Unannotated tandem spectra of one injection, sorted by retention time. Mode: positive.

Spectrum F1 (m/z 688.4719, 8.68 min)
Peak m/z	height
99.0856	28
115.0818	24
117.0605	40
117.0954	93
157.1270	40
175.1379	77
233.1776	26
255.1572	23
331.2113	25
389.2144	42
389.2507	34
447.2888	50
505.3032	32
563.3361	39
621.3896	44
622.3851	24
630.0877	27
679.4200	20
684.4551	30
684.7827	100
685.1113	97
685.4529	83

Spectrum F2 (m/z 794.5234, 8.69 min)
Peak m/z	height
99.0849	3
117.0956	10
157.1083	4
157.1259	5
175.1370	7
186.1281	5
233.1784	5
313.1991	2
331.2122	3
389.2520	5
405.2121	3
447.2951	6
463.2516	2
505.3352	4
521.2933	2
579.3351	3
637.3817	3
695.4192	4
753.4603	4
791.5234	2
791.8418	2
794.5212	100

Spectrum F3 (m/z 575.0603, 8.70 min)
Peak m/z	height
115.0804	19
117.0959	73
133.0911	24
157.1250	23
175.1388	51
233.1759	25
255.1623	20
313.2015	30
331.2024	42
349.1859	37
371.2494	23
389.2505	100
407.2228	26
418.2545	21
418.7560	18
447.2952	82
505.3308	42
506.3397	19
523.3115	23
563.3798	30
564.3792	17
573.4135	25

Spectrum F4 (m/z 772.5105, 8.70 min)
Peak m/z	height
87.0502	2
99.0865	2
103.0434	2
117.0962	7
157.1093	3
157.1252	4
175.1367	7
186.1289	3
233.1783	4
313.2023	2
331.2162	2
389.2534	5
419.2289	3
447.2975	3
477.2675	3
505.3346	3
535.3094	3
593.3492	2
651.3919	3
709.4376	3
767.4778	3
772.5084	100

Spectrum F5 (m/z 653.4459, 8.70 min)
Peak m/z	height
89.0659	59
99.0867	73
115.0804	47
117.0960	100
133.0904	95
157.1268	44
175.1373	73
177.1152	56
233.1778	45
419.2596	37
447.2981	53
463.2848	34
479.2899	34
505.3369	39
507.3214	37
593.3904	42
595.3922	47
595.7274	58
596.0681	34
625.3777	49
650.0854	36
650.4240	36

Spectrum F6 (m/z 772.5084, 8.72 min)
Peak m/z	height
99.0862	3
103.0441	2
117.0965	7
157.1091	2
157.1278	3
175.1374	6
186.1275	3
205.1119	2
233.1787	3
313.2043	3
389.2548	4
419.2264	3
447.2941	6
477.2714	2
505.3382	2
535.3129	3
593.3511	2
651.3934	3
709.4374	4
767.4766	4
768.4769	2
772.5085	100

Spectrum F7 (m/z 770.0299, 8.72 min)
Peak m/z	height
99.0858	25
103.0440	22
108.0911	22
115.0801	26
117.0962	100
157.1088	32
157.1262	40
175.1367	89
186.1277	26
233.1787	40
313.2026	22
389.2514	41
419.2271	37
447.2954	25
477.2699	31
505.3375	30
535.3123	28
593.3503	25
651.3948	34
709.4373	30
767.4814	32
768.4783	24

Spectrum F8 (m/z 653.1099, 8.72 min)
Peak m/z	height
87.0508	46
89.0659	48
99.0857	42
115.0795	40
117.0951	100
133.0904	82
144.0814	29
157.1248	56
175.1380	80
177.1181	49
361.2202	27
389.2522	54
440.2746	24
447.2962	42
463.2936	28
505.3287	32
579.3698	26
595.3950	31
637.4218	42
641.3759	26
650.0838	28
651.4408	24

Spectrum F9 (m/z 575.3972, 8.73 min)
Peak m/z	height
87.0498	35
99.0867	68
115.0819	32
117.0962	100
137.1057	30
157.1267	42
175.1359	70
331.2100	57
349.1909	55
389.2506	71
390.2509	38
407.2241	51
418.2440	31
447.2927	88
448.2995	31
465.2721	35
505.3327	67
523.3011	37
563.3722	54
573.3651	48
573.4351	86
575.4053	32

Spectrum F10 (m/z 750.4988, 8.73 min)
Peak m/z	height
103.0451	3
117.0962	6
157.1278	3
161.0862	2
175.1376	6
186.1298	3
233.1791	3
375.2014	3
389.2516	3
433.2425	3
447.2929	4
491.2861	3
505.3391	3
549.3220	3
607.3693	3
665.4081	3
723.4519	3
747.4832	9
747.8192	11
748.1527	8
748.4868	4
750.4956	100

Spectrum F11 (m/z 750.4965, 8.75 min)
Peak m/z	height
99.0860	3
117.0958	7
157.1088	3
157.1259	3
175.1367	6
186.1282	3
233.1783	4
313.2025	2
389.2523	4
433.2423	3
447.2941	4
491.2861	3
505.3347	2
549.3258	3
607.3668	3
665.4062	3
723.4507	3
747.4870	8
747.8225	11
748.1548	7
748.4880	5
750.4947	100

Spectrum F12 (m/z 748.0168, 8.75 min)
Peak m/z	height
99.0859	19
103.0446	21
108.0916	16
115.0815	20
117.0964	56
157.1093	22
157.1263	25
175.1361	39
186.1291	26
233.1779	22
389.2509	23
433.2422	32
447.2952	36
505.3331	19
563.3773	19
607.3713	23
665.4147	19
723.4570	23
744.8451	74
745.1813	100
745.5157	63
745.8470	23

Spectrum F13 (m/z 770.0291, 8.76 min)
Peak m/z	height
87.0506	25
99.0864	41
103.0451	22
115.0801	31
117.0962	63
157.1089	26
157.1260	36
172.0945	22
175.1380	94
186.1278	26
233.1776	52
389.2519	40
447.2920	27
535.3137	28
621.4140	21
651.3915	24
709.4379	27
766.0224	32
766.5220	100
767.0211	46
767.4761	45
768.4865	32

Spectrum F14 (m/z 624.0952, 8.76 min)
Peak m/z	height
87.0503	28
89.0647	29
99.0856	27
115.0800	19
117.0963	66
133.0905	45
157.1079	23
157.1283	35
175.1368	55
177.1174	19
233.1801	19
313.2003	26
331.2099	28
389.2503	36
447.2944	47
505.3365	32
563.3763	34
593.3823	20
620.7380	27
621.0732	19
621.4130	25
622.0313	100

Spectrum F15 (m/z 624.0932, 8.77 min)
Peak m/z	height
87.0507	25
89.0650	19
99.0860	35
103.0406	15
115.0816	16
117.0961	77
133.0906	38
175.1367	37
177.1190	21
233.1806	18
313.1984	16
331.2138	16
389.2520	44
447.2942	38
451.2176	18
505.3313	34
563.3737	27
593.3894	18
611.3605	16
620.7379	16
621.4124	27
622.0293	100

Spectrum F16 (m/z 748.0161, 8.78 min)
Peak m/z	height
99.0862	15
115.0801	20
117.0967	46
157.1068	12
157.1259	20
175.1372	31
233.1780	15
331.2125	11
389.2523	19
433.2415	15
447.2949	18
491.2873	13
549.3245	17
607.3647	14
723.4528	16
744.5126	31
744.8484	71
745.0051	11
745.1805	100
745.5164	78
745.8515	43
746.1829	14

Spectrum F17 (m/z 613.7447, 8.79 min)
Peak m/z	height
87.0512	6
89.0659	5
115.0807	7
117.0960	12
133.0907	5
157.1268	4
175.1370	10
233.1770	6
313.2031	5
331.2109	6
389.2506	11
447.2949	11
505.3367	8
523.2772	5
534.3238	5
563.3718	4
610.3815	5
610.7361	72
611.0688	100
611.4061	58
611.7394	28
612.0700	6

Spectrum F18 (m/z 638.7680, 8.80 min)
Peak m/z	height
99.0855	41
115.0803	41
117.0961	100
133.0889	26
157.1246	26
175.1375	59
177.1169	23
233.1792	39
313.2029	34
331.2120	27
371.2390	22
389.2519	83
390.2566	20
447.2952	55
448.3035	20
481.2618	36
484.2946	31
505.3356	54
539.3069	33
563.3798	35
597.3427	39
621.4122	38

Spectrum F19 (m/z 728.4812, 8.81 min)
Peak m/z	height
87.0500	2
99.0851	3
115.0797	3
117.0597	3
117.0954	7
157.1260	3
175.1371	6
186.1274	3
233.1792	4
389.2144	4
389.2543	4
447.2614	3
447.2918	5
505.3010	4
505.3357	4
563.3552	3
621.3834	3
679.4257	3
699.4810	2
703.4561	2
703.7899	2
728.4811	100

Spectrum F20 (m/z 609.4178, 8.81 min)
Peak m/z	height
89.0651	23
115.0796	26
117.0969	100
133.0906	44
157.1269	35
175.1370	82
177.1160	25
313.2019	23
331.2108	27
371.2418	23
389.2533	52
393.2076	48
407.1929	22
440.2677	24
447.2950	77
451.2486	24
498.3147	32
505.3358	47
509.2992	26
563.3775	34
606.0568	24
606.3926	29

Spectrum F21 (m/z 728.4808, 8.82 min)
Peak m/z	height
99.0863	3
117.0592	2
117.0961	8
157.1081	3
157.1264	3
175.1363	5
186.1274	3
233.1783	2
313.2003	3
331.2139	2
389.2192	3
389.2498	6
447.2555	5
447.2935	4
505.3003	3
505.3282	2
563.3644	3
621.3828	4
679.4291	3
699.4781	2
703.7905	2
728.4793	100

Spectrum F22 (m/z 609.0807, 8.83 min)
Peak m/z	height
87.0497	30
99.0858	25
115.0802	32
117.0956	100
133.0912	41
144.0837	25
175.1351	79
177.1147	26
233.1791	35
313.2014	44
331.2132	42
371.2361	34
389.2516	84
393.2091	46
447.2935	97
451.2527	40
469.2905	29
491.3165	25
505.3341	62
563.3785	54
567.3376	38
606.3870	29

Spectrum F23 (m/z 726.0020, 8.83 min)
Peak m/z	height
87.0493	17
99.0860	21
108.0907	24
115.0803	25
117.0588	24
117.0955	100
137.1122	19
157.1247	32
175.1360	77
186.1270	24
233.1785	32
389.2203	24
389.2517	31
447.2632	35
447.2863	36
505.3010	28
505.3287	31
563.3383	25
563.3759	21
621.3864	26
679.4252	31
722.4852	23

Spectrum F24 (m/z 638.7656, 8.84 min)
Peak m/z	height
115.0800	23
117.0952	49
133.0905	17
157.1068	14
157.1264	17
175.1380	29
177.1175	12
291.2185	14
313.2006	20
331.2101	13
371.2455	14
389.2519	32
447.2949	34
484.2925	16
505.3361	28
539.2977	15
563.3708	22
621.4236	16
635.0734	31
635.4084	100
635.7460	41
636.0759	25

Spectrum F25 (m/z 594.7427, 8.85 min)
Peak m/z	height
99.0862	26
115.0805	26
117.0960	72
133.0894	43
157.1268	23
175.1361	52
233.1770	40
313.2024	29
331.2107	30
349.1869	28
371.2422	28
389.2492	100
390.2524	20
407.2263	34
447.2938	95
465.2644	24
505.3290	61
523.3152	25
563.3702	43
581.3499	41
591.3860	21
592.3852	28

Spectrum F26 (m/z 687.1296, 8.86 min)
Peak m/z	height
87.0501	34
89.0652	37
99.0857	47
115.0806	52
117.0948	93
133.0903	100
144.0815	24
157.1265	38
175.1372	63
177.1157	33
233.1770	44
389.2498	37
393.2143	34
447.2957	27
505.3412	24
535.3484	23
629.4249	33
629.7503	26
651.4274	25
680.0913	25
684.1126	24
685.4529	28

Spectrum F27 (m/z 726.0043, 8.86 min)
Peak m/z	height
87.0485	17
99.0872	23
108.0918	23
115.0794	23
117.0598	35
117.0959	98
157.1096	30
157.1252	40
175.1368	60
233.1805	46
389.2202	23
389.2513	25
447.2589	27
447.2917	27
505.3306	33
563.3387	30
621.4020	24
679.4303	21
699.4761	23
703.4560	19
722.4955	100
722.9936	50

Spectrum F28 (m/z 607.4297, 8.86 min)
Peak m/z	height
87.0512	27
89.0646	30
99.0858	23
117.0947	48
133.0883	25
157.1272	22
175.1369	40
313.1973	26
371.2393	21
389.2514	58
393.2120	30
394.2126	19
429.2761	20
447.2899	79
451.2522	22
505.3351	48
509.2890	19
563.3785	29
567.3348	26
581.7191	22
605.3890	100
605.7227	42

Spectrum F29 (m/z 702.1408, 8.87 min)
Peak m/z	height
87.0502	7
89.0651	7
99.0840	8
115.0810	8
117.0952	34
133.0910	11
144.0798	8
157.1291	9
175.1353	17
177.1162	11
186.1285	8
210.1202	7
233.1817	9
447.2915	8
621.4191	7
644.0973	14
644.4294	14
644.7596	9
698.7834	8
699.4739	99
699.9785	100
700.4806	44

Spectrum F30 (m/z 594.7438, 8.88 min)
Peak m/z	height
87.0501	27
89.0648	29
99.0861	30
115.0805	20
117.0968	74
133.0922	30
175.1366	81
313.2032	42
331.2119	49
349.1855	55
371.2411	28
389.2493	62
407.2277	31
447.2953	100
448.2987	24
465.2691	26
505.3347	55
523.3143	29
563.3767	56
581.3517	49
592.1323	22
592.3823	34

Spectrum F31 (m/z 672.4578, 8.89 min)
Peak m/z	height
87.0497	6
89.0659	9
117.0968	13
133.0908	14
144.0812	5
157.1259	6
175.1371	10
177.1167	7
233.1780	7
389.2487	6
447.2955	7
449.2804	5
463.2881	5
477.2988	4
505.3334	6
563.3764	6
615.0845	6
669.0961	4
669.4485	28
669.9535	23
670.4578	100
670.7056	6

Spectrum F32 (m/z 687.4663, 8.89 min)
Peak m/z	height
87.0498	32
99.0856	32
117.0959	100
133.0909	65
157.1263	42
175.1376	84
177.1166	41
233.1778	35
313.2039	28
389.2557	57
447.3020	48
505.3363	56
563.3817	37
621.4125	30
627.3502	29
629.4168	44
629.7578	37
630.1005	27
679.4625	28
679.7466	26
684.4362	29
685.4030	35

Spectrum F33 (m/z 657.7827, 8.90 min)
Peak m/z	height
81.0380	25
87.0504	52
89.0650	35
99.0850	49
115.0795	60
117.0956	91
133.0903	100
157.1267	61
175.1369	88
177.1158	47
233.1785	53
389.2508	26
391.2338	26
447.2930	37
463.2906	27
479.2838	26
505.3319	36
535.3464	33
579.3734	25
654.7621	43
655.0953	36
655.4290	54

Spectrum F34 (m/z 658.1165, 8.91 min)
Peak m/z	height
87.0504	21
89.0656	18
99.0857	30
115.0807	17
117.0958	100
133.0907	30
144.0811	20
157.1251	23
175.1376	54
177.1165	34
233.1781	30
331.2132	20
389.2553	23
393.2108	20
419.2594	17
447.2905	37
505.3376	24
563.3732	26
565.3561	16
653.4001	16
654.7556	15
655.0974	27

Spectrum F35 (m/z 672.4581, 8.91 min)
Peak m/z	height
89.0662	8
99.0859	10
115.0808	11
117.0961	26
133.0900	13
157.1255	9
175.1364	17
177.1175	11
233.1781	12
371.2439	8
389.2510	15
447.2957	15
491.3122	7
505.3336	9
525.2922	7
563.3776	9
621.4218	9
641.3721	10
669.4486	39
669.9528	22
670.4586	100
670.7047	9

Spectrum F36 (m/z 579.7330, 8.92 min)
Peak m/z	height
87.0506	31
89.0665	25
99.0859	24
117.0954	44
157.1100	29
173.1033	26
175.1375	49
177.1158	25
233.1769	30
299.1426	25
313.1992	44
331.2125	33
363.2028	24
389.2559	87
421.2401	34
447.2942	100
448.2985	27
479.2890	26
505.3323	82
512.3282	34
563.3718	63
576.3782	38

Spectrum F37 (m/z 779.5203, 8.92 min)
Peak m/z	height
99.0854	2
103.0436	3
115.0806	2
117.0967	8
157.1085	4
157.1253	4
175.1374	6
179.1031	2
186.1275	3
233.1789	4
389.2539	6
433.2430	3
447.2979	5
491.2831	3
505.3359	4
549.3311	3
563.3785	3
607.3675	3
621.4188	2
665.4117	3
723.4564	3
779.5168	100

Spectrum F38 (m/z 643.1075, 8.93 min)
Peak m/z	height
87.0514	30
89.0646	48
99.0863	39
115.0809	58
117.0956	100
133.0908	71
157.1255	29
175.1366	57
177.1165	48
233.1762	34
377.2148	29
389.2530	44
391.2328	34
419.2634	34
435.2582	32
447.2937	62
477.3006	33
505.3343	34
563.3831	39
640.0868	46
640.4236	47
640.7468	32

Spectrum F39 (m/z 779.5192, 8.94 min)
Peak m/z	height
99.0856	3
115.0803	3
117.0958	8
157.1100	2
157.1278	5
175.1367	8
186.1273	3
215.1477	3
233.1779	5
375.2010	2
389.2544	4
433.2428	2
447.2935	5
491.2866	2
505.3349	4
549.3310	3
563.3756	3
607.3648	3
621.4149	3
665.4113	3
723.4531	3
779.5174	100

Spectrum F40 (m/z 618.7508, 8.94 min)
Peak m/z	height
87.0504	23
99.0877	29
103.0453	33
117.0965	68
133.0913	23
157.1248	25
175.1367	42
233.1783	24
313.2010	28
331.2137	28
363.1666	23
371.2444	20
389.2538	52
447.2938	35
505.3398	39
537.2880	17
563.3726	25
615.4022	78
615.7375	100
616.0684	72
616.4116	32
616.7332	20

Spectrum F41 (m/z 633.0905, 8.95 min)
Peak m/z	height
99.0867	5
115.0786	5
117.0966	10
133.0898	5
175.1388	9
177.1162	5
233.1772	4
313.2026	5
389.2548	9
407.1879	6
447.2912	8
505.3360	10
563.3746	4
621.4226	5
629.7319	11
630.0809	100
630.4156	88
630.7495	60
631.0857	26
631.4162	10

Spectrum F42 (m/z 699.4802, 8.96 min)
Peak m/z	height
99.0865	2
115.0809	1
117.0963	6
157.1105	3
157.1243	2
175.1370	5
186.1280	2
233.1798	3
313.2002	3
331.2106	2
371.2440	2
389.2524	7
447.2952	9
448.2981	2
505.3354	7
506.3408	2
563.3779	6
564.3837	2
621.4172	5
622.4186	2
679.4587	4
699.4799	100

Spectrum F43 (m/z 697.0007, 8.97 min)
Peak m/z	height
99.0853	20
108.0902	22
115.0805	28
117.0959	93
157.1075	25
157.1269	42
175.1369	100
186.1290	36
233.1783	46
313.2025	26
331.2099	29
371.2459	20
389.2538	72
390.2564	20
447.2929	100
505.3358	84
506.3447	22
563.3770	59
564.3817	23
621.4184	54
622.4242	23
679.4600	46

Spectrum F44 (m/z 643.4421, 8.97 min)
Peak m/z	height
87.0498	29
89.0666	28
99.0861	39
115.0805	46
117.0957	100
133.0912	72
157.1268	33
166.0967	28
175.1385	81
177.1155	38
233.1789	41
371.2439	38
389.2500	64
437.2383	38
447.2940	81
491.3089	29
505.3378	100
549.3481	37
563.3822	44
611.3608	38
621.4185	48
640.4083	32

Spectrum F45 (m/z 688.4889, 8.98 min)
Peak m/z	height
87.0497	29
99.0858	22
115.0797	36
117.0964	100
157.1078	26
157.1279	38
175.1365	82
186.1274	32
233.1792	43
331.2112	34
371.2409	25
389.2528	66
429.2908	19
445.2822	18
447.2943	86
505.3359	68
506.3412	20
563.3754	49
564.3826	20
621.4227	34
679.4614	37
686.4516	22

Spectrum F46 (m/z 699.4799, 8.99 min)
Peak m/z	height
87.0504	2
99.0860	2
115.0802	2
117.0964	7
157.1084	3
157.1254	2
175.1372	5
186.1275	2
233.1794	3
313.2010	3
331.2113	4
371.2395	2
389.2531	9
447.2949	8
448.2970	2
505.3366	8
506.3383	2
563.3782	6
564.3812	2
621.4200	5
679.4603	4
699.4792	100

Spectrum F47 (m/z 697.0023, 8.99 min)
Peak m/z	height
87.0501	20
99.0867	23
115.0803	21
117.0959	100
157.1095	28
157.1262	28
175.1376	71
186.1274	26
233.1772	47
313.1990	27
331.2127	34
389.2538	69
447.2964	79
505.3376	66
506.3362	21
563.3773	46
621.4217	36
679.4630	37
693.4557	51
693.7894	96
694.1232	41
694.4594	28

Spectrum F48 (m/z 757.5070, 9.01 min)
Peak m/z	height
87.0498	2
99.0864	3
115.0802	3
117.0596	3
117.0963	9
157.1253	4
175.1375	7
176.1418	2
186.1261	4
233.1783	5
313.2023	2
331.2133	3
389.2531	7
447.2919	6
448.2986	2
505.3321	5
563.3732	4
621.4136	3
679.4282	4
728.4960	2
737.4750	4
757.5029	100

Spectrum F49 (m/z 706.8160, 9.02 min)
Peak m/z	height
89.0654	31
99.0857	35
115.0803	29
117.0961	100
133.0908	73
144.0818	29
157.1268	45
166.0970	21
175.1373	56
177.1159	47
233.1796	28
389.2474	21
437.2350	20
447.2898	23
505.3348	20
593.3914	20
623.3965	20
639.3958	20
670.4562	21
681.4424	23
695.4570	27
703.4631	23

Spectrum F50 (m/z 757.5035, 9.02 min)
Peak m/z	height
99.0863	4
115.0812	5
117.0597	3
117.0962	13
157.1268	5
175.1379	8
186.1269	5
233.1782	5
313.2006	4
331.2131	3
389.2219	4
389.2542	6
447.2601	4
447.2970	7
505.3323	6
563.3419	4
563.3735	5
621.4008	4
679.4343	3
728.4944	3
737.4782	4
757.5031	100

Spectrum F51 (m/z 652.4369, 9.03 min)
Peak m/z	height
87.0498	39
89.0635	36
99.0865	48
103.0442	33
115.0804	51
117.0968	100
133.0901	70
157.1254	43
175.1377	57
177.1173	43
233.1782	44
389.2531	56
447.2969	45
505.3398	49
630.0841	54
630.4149	62
630.7507	76
648.9406	50
649.4196	72
649.7535	52
650.0933	44
650.4222	46

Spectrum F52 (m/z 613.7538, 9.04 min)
Peak m/z	height
99.0860	45
115.0816	33
117.0947	100
133.0896	53
175.1377	80
177.1163	41
233.1767	31
313.2013	49
331.2097	40
349.1863	49
355.0718	33
389.2511	77
407.2261	37
418.2529	34
447.2891	95
465.2676	35
505.3323	78
563.3767	64
581.3538	45
610.7334	34
611.3919	59
611.8908	35

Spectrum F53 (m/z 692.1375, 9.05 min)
Peak m/z	height
87.0491	21
89.0656	38
99.0852	36
115.0790	32
117.0952	100
133.0907	45
144.0813	29
157.1262	38
175.1372	67
177.1176	39
233.1775	41
305.1591	25
389.2536	42
447.2914	43
505.3331	51
563.3727	33
621.4186	31
667.4183	21
679.4575	26
681.4371	23
688.7826	25
689.1138	26

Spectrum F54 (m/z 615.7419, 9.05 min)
Peak m/z	height
87.0490	4
117.0952	12
133.0907	6
157.1083	4
157.1241	3
175.1365	8
177.1145	4
313.2000	7
331.2101	4
349.1870	5
389.2491	13
407.2282	5
418.2556	6
447.2921	18
448.2963	4
465.2687	4
476.2982	4
505.3304	13
523.3099	4
563.3790	10
581.3509	4
615.7398	100

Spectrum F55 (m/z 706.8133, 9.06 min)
Peak m/z	height
87.0507	30
99.0853	52
115.0803	33
117.0963	100
133.0898	63
157.1254	38
175.1354	64
177.1164	51
188.1062	22
233.1798	26
313.1989	22
389.2527	28
393.2127	26
447.2975	30
477.2944	24
505.3324	26
549.3588	24
649.0974	25
651.4295	22
670.4531	22
703.4550	27
703.7941	26

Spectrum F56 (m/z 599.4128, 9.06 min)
Peak m/z	height
87.0500	27
89.0637	27
99.0857	31
115.0808	31
117.0959	71
133.0905	35
175.1369	70
177.1151	29
305.1589	28
313.2032	38
331.2116	29
363.2065	38
371.2428	29
389.2531	77
447.2943	100
448.2953	27
479.2828	34
505.3362	61
537.3240	40
563.3760	67
595.3657	48
596.3880	35

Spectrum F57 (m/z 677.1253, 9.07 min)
Peak m/z	height
89.0647	43
99.0860	43
115.0793	31
117.0950	99
133.0903	75
144.0826	25
157.1257	63
175.1362	100
177.1164	44
233.1775	40
405.2462	39
419.2592	26
435.2558	26
447.2862	28
449.2719	30
507.3160	25
521.3309	28
551.3397	28
579.3729	28
623.3954	28
674.1005	30
674.4362	28

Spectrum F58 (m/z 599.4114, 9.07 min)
Peak m/z	height
89.0647	27
99.0854	23
117.0954	100
133.0895	26
175.1355	47
186.1289	22
233.1779	21
305.1603	19
313.2005	24
331.2096	26
363.2034	23
389.2520	65
421.2407	23
447.2932	84
448.2982	28
479.2865	19
505.3350	55
537.3275	22
563.3779	45
564.3776	21
595.3680	30
596.3864	26

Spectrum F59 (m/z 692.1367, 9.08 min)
Peak m/z	height
87.0495	30
89.0658	18
99.0845	22
115.0803	44
117.0953	100
133.0901	55
144.0810	22
157.1268	51
175.1360	62
177.1177	38
233.1788	34
371.2401	19
389.2513	44
447.2905	46
505.3324	45
535.3437	20
563.3715	29
593.3887	21
621.4200	24
641.3694	23
689.1118	26
689.4414	24

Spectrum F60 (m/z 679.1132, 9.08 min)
Peak m/z	height
89.0651	7
99.0857	5
117.0954	10
133.0900	12
157.1266	4
175.1364	8
177.1150	7
233.1776	5
389.2509	4
447.2854	6
463.2911	4
477.3056	5
521.3316	4
563.3727	4
593.3849	4
637.4094	4
651.4262	5
667.4163	4
676.0989	4
676.4286	6
677.4222	6
679.1125	100

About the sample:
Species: Mus musculus
Mass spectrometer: impact
Sample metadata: health: Chagas disease (infected); latitude and longitude as deposited: 32.84 N, 117.26 W; extract: 50% methanol; material: feces; method: LC-MS C18 positive ESI, maXis Impact; treatment: Trypanosoma cruzi infection (CL+Luc); time: day 14 post-infection; infection phase: post
Accession: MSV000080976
